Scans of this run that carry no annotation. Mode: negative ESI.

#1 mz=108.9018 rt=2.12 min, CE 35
mz_array = [108.9015, 105.0082, 63.3314, 62.8757, 59.7857]
intensity_array = [100, 17, 20, 16, 17]

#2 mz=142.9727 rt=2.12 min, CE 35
mz_array = [72.9427, 70.9456, 60.0687, 59.0133]
intensity_array = [100, 36, 22, 23]

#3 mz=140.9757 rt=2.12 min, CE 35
mz_array = [120.1852, 98.3491, 96.6523, 84.4443, 82.7302, 80.3931, 70.9476, 70.9457, 59.0135, 54.1108]
intensity_array = [11, 13, 12, 12, 10, 14, 20, 89, 100, 11]

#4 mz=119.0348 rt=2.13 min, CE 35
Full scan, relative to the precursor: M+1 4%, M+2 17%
mz_array = [59.0135]
intensity_array = [100]

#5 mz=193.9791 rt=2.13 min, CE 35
mz_array = [87.9723, 70.9457, 61.9077, 51.0428]
intensity_array = [21, 100, 4, 4]

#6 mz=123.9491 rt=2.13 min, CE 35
mz_array = [116.7314, 108.2761, 77.9487, 70.1070, 66.5582, 50.3437]
intensity_array = [93, 83, 80, 81, 100, 94]

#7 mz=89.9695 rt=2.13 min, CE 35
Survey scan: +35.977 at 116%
mz_array = [75.9596, 72.1049, 66.0117, 59.0377]
intensity_array = [86, 100, 81, 88]

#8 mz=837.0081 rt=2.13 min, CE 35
mz_array = [480.6570, 462.9889, 409.9859, 301.9824, 195.9753, 193.9784, 142.9724, 140.9754, 125.9457, 123.9487, 89.9691, 87.9722, 72.9428, 70.9457]
intensity_array = [33, 48, 31, 30, 41, 26, 77, 97, 45, 47, 43, 92, 60, 100]

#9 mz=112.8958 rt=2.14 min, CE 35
mz_array = [101.8705, 99.9357, 77.9530, 74.9554, 68.9954, 63.0094]
intensity_array = [9, 11, 10, 10, 100, 10]

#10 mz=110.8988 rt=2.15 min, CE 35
mz_array = [110.8987, 101.0025, 82.9450, 75.0084, 61.9238]
intensity_array = [100, 24, 29, 24, 22]

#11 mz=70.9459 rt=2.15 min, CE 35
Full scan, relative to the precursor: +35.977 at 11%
mz_array = [65.7197, 64.1279, 57.3658]
intensity_array = [94, 100, 92]

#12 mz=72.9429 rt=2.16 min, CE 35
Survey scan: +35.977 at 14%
mz_array = [64.1782, 57.9529]
intensity_array = [95, 100]

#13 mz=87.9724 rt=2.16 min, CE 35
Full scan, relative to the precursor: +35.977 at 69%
mz_array = [86.1779, 79.5698, 72.7186, 52.8336, 52.8205, 51.8338]
intensity_array = [91, 100, 100, 86, 99, 97]

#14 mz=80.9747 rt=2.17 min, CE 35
mz_array = [67.9386, 64.1969, 59.6973, 56.4413, 53.5397, 53.3474]
intensity_array = [85, 92, 100, 92, 81, 81]

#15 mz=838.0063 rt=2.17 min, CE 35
mz_array = [462.9894, 445.9882, 427.6522, 409.9849, 356.9811, 197.9729, 195.9758, 193.9789, 142.9724, 140.9754, 89.9693, 87.9722, 72.9428, 70.9457]
intensity_array = [32, 31, 33, 28, 29, 35, 58, 44, 58, 65, 38, 39, 61, 100]

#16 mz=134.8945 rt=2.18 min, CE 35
mz_array = [134.8943, 116.1111, 113.0483, 99.9255, 98.9504, 92.0249]
intensity_array = [100, 5, 5, 33, 5, 7]

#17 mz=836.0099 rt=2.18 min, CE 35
mz_array = [462.9877, 460.9910, 408.9875, 407.9884, 195.9758, 193.9785, 142.9723, 140.9753, 125.9458, 123.9490, 89.9691, 87.9723, 72.9427, 70.9457]
intensity_array = [43, 32, 28, 30, 69, 45, 64, 91, 35, 65, 41, 85, 72, 100]

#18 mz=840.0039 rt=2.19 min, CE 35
mz_array = [481.3213, 464.9881, 411.9823, 248.9784, 197.9729, 144.9693, 142.9725, 140.9753, 125.9456, 123.9487, 89.9693, 87.9721, 72.9428, 70.9456]
intensity_array = [33, 36, 38, 38, 52, 61, 100, 87, 69, 56, 92, 79, 87, 92]

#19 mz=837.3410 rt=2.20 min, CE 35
mz_array = [481.3220, 462.9901, 356.9825, 197.9726, 195.9759, 193.9783, 142.9724, 140.9754, 125.9456, 123.9487, 89.9693, 87.9723, 72.9427, 70.9457]
intensity_array = [31, 39, 50, 29, 50, 36, 92, 100, 41, 32, 52, 73, 49, 79]

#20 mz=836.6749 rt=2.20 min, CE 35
mz_array = [479.9904, 409.9860, 355.9835, 354.9855, 195.9757, 193.9786, 142.9724, 140.9753, 125.9458, 123.9488, 89.9694, 87.9723, 72.9428, 70.9458]
intensity_array = [38, 33, 34, 35, 46, 50, 89, 100, 47, 50, 46, 70, 55, 81]

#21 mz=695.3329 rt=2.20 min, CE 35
mz_array = [463.9872, 462.9885, 197.9725, 195.9755, 193.9790, 144.9692, 142.9724, 140.9753, 125.9458, 123.9490, 89.9693, 87.9723, 72.9428, 70.9457]
intensity_array = [27, 27, 32, 52, 36, 26, 100, 78, 50, 46, 36, 57, 37, 58]

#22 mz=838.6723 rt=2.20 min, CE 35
mz_array = [481.3225, 462.9892, 445.9860, 355.9837, 197.9728, 195.9758, 142.9724, 140.9753, 125.9458, 123.9485, 89.9694, 87.9723, 72.9428, 70.9457]
intensity_array = [37, 41, 50, 35, 37, 63, 96, 81, 51, 39, 70, 81, 86, 100]

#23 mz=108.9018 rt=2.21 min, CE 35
mz_array = [108.9015, 89.7088, 87.5252, 85.7595, 84.4583, 72.6238, 63.1926, 54.5975]
intensity_array = [100, 15, 18, 17, 17, 16, 17, 18]

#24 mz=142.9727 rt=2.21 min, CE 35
mz_array = [115.8431, 72.9425, 70.9457]
intensity_array = [26, 100, 52]

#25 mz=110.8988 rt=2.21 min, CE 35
mz_array = [110.8986, 89.9704, 75.0082, 69.8946]
intensity_array = [100, 28, 58, 22]

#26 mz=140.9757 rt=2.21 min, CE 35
mz_array = [70.9457, 59.9573, 59.0135, 57.8916]
intensity_array = [100, 15, 90, 14]

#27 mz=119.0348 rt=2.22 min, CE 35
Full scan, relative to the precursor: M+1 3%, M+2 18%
mz_array = [59.0135]
intensity_array = [100]

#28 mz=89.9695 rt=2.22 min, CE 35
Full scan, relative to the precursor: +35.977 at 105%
mz_array = [86.0649, 82.0782, 67.8936, 66.0706]
intensity_array = [84, 95, 95, 100]

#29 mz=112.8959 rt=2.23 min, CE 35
mz_array = [112.8958, 75.0599, 72.8972, 71.0841, 68.9954, 68.8842, 50.9985, 50.9739]
intensity_array = [6, 5, 5, 5, 100, 4, 4, 4]

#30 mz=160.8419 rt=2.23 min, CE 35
mz_array = [160.8414, 155.0751, 111.0814, 66.0449]
intensity_array = [100, 22, 22, 21]

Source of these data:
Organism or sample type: Vibrio cholerae
Acquired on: Thermo Fusion Orbitrap
Run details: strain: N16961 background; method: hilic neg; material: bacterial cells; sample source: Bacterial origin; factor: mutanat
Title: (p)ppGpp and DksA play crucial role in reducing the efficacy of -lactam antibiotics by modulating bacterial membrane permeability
